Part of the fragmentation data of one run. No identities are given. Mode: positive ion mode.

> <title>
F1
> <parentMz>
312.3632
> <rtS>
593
Product m/z, INTENSITY
312.3673, 100.0
242.9263, 34.6
125.0230, 34.0
119.0890, 33.5
242.8412, 33.5
269.1173, 27.7
226.9541, 21.8
243.8522, 19.2
184.8912, 18.6
299.9156, 3.2

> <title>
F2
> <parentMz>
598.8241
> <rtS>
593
Product m/z, INTENSITY
226.9516, 100.0
362.9234, 43.5
563.6974, 42.2
96.9228, 40.1
213.2270, 39.5
90.9762, 37.4
550.6898, 36.7
352.8015, 36.1
432.7521, 36.1
238.9043, 35.4

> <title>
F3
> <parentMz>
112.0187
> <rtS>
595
Product m/z, INTENSITY
97.0101, 100.0
96.0891, 98.8
98.0083, 97.7
88.0067, 92.9
109.0186, 82.4
100.0145, 75.3
101.0067, 60.0
101.0267, 55.3
106.0143, 52.9
99.9505, 31.8

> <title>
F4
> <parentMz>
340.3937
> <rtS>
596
Product m/z, INTENSITY
340.3943, 100.0
271.8673, 8.4
283.1865, 7.2
213.1437, 6.2
324.1524, 4.6
231.8745, 2.4
233.7338, 1.9

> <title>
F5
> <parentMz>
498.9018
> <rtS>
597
Product m/z, INTENSITY
226.9540, 100.0
362.9336, 39.6
90.9766, 33.4
158.9649, 26.6
332.1288, 21.1
430.9102, 19.8
318.8556, 16.6
252.8782, 15.9
184.8887, 15.6
250.8685, 14.0

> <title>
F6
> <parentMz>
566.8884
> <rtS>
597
Product m/z, INTENSITY
226.9511, 100.0
294.9584, 18.7
430.9128, 18.4
235.0090, 17.3
317.1893, 14.6
350.1372, 14.6
228.9594, 14.1
514.2722, 13.0
563.3160, 12.7
431.9095, 12.4

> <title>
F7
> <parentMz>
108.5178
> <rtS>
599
Product m/z, INTENSITY
98.0125, 100.0
87.0040, 44.9
100.0132, 43.3
95.0103, 36.5
104.0419, 35.3
88.0057, 33.6
90.9474, 32.8
89.0081, 31.5
80.0053, 30.7
79.0161, 27.3

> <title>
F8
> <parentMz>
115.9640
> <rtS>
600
Product m/z, INTENSITY
110.9563, 100.0
113.9625, 84.3
91.0870, 77.1
115.9652, 72.9
74.9351, 67.1
112.9651, 58.6
77.0511, 57.1
107.1058, 35.7

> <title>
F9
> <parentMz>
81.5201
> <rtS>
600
Product m/z, INTENSITY
79.0156, 100.0
80.0177, 68.3

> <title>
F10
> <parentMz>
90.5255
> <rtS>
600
Product m/z, INTENSITY
88.0228, 100.0
79.0179, 39.6
87.0056, 27.3
85.9791, 19.9
88.0066, 14.1
88.9988, 13.7
79.9982, 12.4
82.0182, 10.3
80.0853, 4.1

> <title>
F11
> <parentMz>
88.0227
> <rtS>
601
Product m/z, INTENSITY
88.0199, 100.0
77.9980, 72.4
86.0048, 65.8

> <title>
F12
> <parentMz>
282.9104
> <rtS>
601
Product m/z, INTENSITY
259.8979, 100.0
208.8819, 63.8
190.8694, 42.9
236.8774, 42.3
192.9110, 33.0
241.8858, 32.4
209.8833, 31.1
231.9018, 29.5
84.9389, 25.3
249.1110, 24.7

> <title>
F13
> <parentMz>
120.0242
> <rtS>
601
Product m/z, INTENSITY
84.9600, 100.0
120.0212, 84.1
102.9686, 78.1
99.9602, 56.3
102.0152, 55.6
108.0171, 49.0
111.0149, 45.0
112.9769, 43.7
80.0071, 37.7
90.9486, 35.8

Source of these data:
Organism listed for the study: Homo sapiens
Mass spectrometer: maXis
Preparation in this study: Products extracted in 50:50 ethanol/water, dried, resuspended with internal standards (fluconazole, amitriptyline); UPLC C18 column, maXis Q-TOF, positive ESI, data-dependent MS/MS, m/z 80-2000.
Method: UPLC-Q-TOF maXis positive mode
Material: personal beauty product
Data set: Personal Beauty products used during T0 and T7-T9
